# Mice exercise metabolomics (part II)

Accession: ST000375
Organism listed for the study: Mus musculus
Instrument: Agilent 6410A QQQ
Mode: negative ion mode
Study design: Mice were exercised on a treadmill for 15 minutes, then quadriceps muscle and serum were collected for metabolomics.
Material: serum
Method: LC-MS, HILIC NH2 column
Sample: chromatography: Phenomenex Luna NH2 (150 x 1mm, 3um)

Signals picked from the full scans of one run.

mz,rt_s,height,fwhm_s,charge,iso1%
119.036,1920,8.1e3,4,-,-
210.935,1923,5.2e3,8,-,-
285.103,1923,2.9e3,33,-,-
258.923,1927,3.3e3,24,-,-
312.910,1929,2.4e3,83,-,-
176.047,1931,2.3e3,22,-,-
249.039,1942,4.9e3,98,-,-
286.914,1945,6.6e3,70,-,-
197.812,1949,2.4e3,10,-,-
172.960,1958,6.2e3,112,-,-
210.934,1962,5.3e3,112,-,-
249.041,1963,4.2e3,9,-,-
157.125,1963,2.7e3,65,-,-
247.044,1964,1.0e4,47,-,-
312.913,1964,2.4e3,12,-,-
288.911,2005,3.6e3,121,-,-
258.923,2012,3.5e3,75,-,-
154.951,2034,2.4e3,8,-,-
288.909,2038,2.9e3,14,-,-
283.266,2065,3.6e3,156,-,-
